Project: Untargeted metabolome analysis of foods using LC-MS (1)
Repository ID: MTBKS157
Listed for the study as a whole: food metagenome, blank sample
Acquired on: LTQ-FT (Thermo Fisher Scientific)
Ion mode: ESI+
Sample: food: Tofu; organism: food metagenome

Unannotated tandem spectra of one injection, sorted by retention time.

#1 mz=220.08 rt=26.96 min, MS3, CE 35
89.9245[180] 116.1105[46]
174.3703[43] 184.0190[450]
202.0910[1000]

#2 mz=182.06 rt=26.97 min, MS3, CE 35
135.9182[198] 164.9462[1000]

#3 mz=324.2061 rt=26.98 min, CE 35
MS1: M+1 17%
212.0677[42] 268.1754[1000]

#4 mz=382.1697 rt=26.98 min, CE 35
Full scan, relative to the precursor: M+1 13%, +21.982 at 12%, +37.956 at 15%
220.0821[1000] 364.1706[33]

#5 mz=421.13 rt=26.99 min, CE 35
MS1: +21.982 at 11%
127.0330[275] 257.1282[614]
289.0175[1000] 333.3996[156]
371.6915[352] 403.3115[105]
405.9790[68]

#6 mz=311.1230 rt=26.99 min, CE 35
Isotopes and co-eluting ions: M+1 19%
136.0097[68] 165.0104[201]
182.0749[1000] 293.0453[51]
294.1035[88]

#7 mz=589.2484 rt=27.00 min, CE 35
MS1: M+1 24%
539.8994[960] 545.7106[1000]
570.9589[787] 586.8236[497]

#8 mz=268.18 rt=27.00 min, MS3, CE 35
212.0668[1000] 252.2039[77]

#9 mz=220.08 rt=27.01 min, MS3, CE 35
89.9942[195] 115.9121[55]
174.1270[103] 184.1548[288]
202.1468[1000]

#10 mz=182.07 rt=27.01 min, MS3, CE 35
135.9921[79] 165.0847[1000]

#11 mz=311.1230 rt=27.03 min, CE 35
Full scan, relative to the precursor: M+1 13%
136.0666[43] 165.0444[140]
182.0989[1000] 293.1577[30]
294.1791[81]

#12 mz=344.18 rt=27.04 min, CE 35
183.1478[294] 210.9918[1000]
247.0726[96] 325.9207[76]
327.3122[40]

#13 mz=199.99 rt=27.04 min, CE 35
127.8459[40] 139.9370[66]
154.0048[60] 158.9342[1000]
182.1422[211]

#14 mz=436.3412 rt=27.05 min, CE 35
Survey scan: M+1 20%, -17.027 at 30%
210.7813[41] 256.0567[57]
274.0037[36] 289.1542[35]
346.8870[30] 371.8563[109]
390.0399[53] 390.9587[1000]
396.0399[30] 418.2413[95]

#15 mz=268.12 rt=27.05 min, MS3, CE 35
212.1305[1000] 252.1738[57]

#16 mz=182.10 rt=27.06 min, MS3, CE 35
135.8642[75] 165.0082[1000]

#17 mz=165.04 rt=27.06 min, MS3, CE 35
118.9902[174] 122.8282[240]
146.9899[1000]

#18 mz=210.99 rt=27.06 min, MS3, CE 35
183.0458[1000]

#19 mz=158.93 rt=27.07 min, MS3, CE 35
96.8387[1000] 114.7430[259]
117.8789[161]

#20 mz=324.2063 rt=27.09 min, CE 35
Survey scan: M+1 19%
212.1347[41] 268.1337[1000]

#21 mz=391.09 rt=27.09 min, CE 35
148.9898[1000] 167.0090[233]
181.0874[71] 279.0401[707]
292.3378[70] 315.2738[56]

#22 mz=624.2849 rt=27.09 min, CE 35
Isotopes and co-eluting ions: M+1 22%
324.7213[200] 354.8359[394]
409.0632[264] 426.7945[380]
494.8386[181] 588.7241[1000]
589.4051[216] 593.9907[129]
606.1730[450] 613.3483[961]

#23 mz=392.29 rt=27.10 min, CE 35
149.0076[1000] 149.9987[978]
167.0162[518] 168.0192[135]
245.2130[119] 261.3201[146]
278.8824[299] 279.7818[761]
374.0635[224] 374.9436[186]

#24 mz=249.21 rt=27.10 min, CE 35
101.0144[44] 172.9083[1000]
193.1190[57] 207.9705[41]
231.0486[105]

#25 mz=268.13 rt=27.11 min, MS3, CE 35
212.1272[1000] 252.1183[51]

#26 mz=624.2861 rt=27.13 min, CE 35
246.9645[245] 409.3972[175]
425.8513[166] 462.1325[95]
538.5682[183] 544.6158[207]
589.0722[1000] 606.1475[408]
611.7745[254] 614.8759[130]

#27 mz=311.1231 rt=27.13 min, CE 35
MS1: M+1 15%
165.0750[218] 166.0956[155]
182.1530[1000] 183.1682[963]
294.1136[141] 295.0671[138]

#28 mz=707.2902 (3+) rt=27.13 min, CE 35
745.7714[1000] 809.7363[323]
874.1453[341] 938.7001[384]
1965.1282[314] 1985.9794[472]
1992.0183[752] 1995.8973[465]
1996.5565[269] 1999.2118[916]

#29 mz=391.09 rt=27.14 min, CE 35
148.9750[1000] 167.0111[345]
181.0265[177] 261.2637[50]
278.9147[717] 339.1194[36]
353.1212[47] 355.1110[56]
372.6544[50] 375.8451[52]

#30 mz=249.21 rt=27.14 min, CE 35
114.8567[265] 172.9774[1000]
175.1369[56] 193.1530[66]
203.0310[47] 231.1206[108]
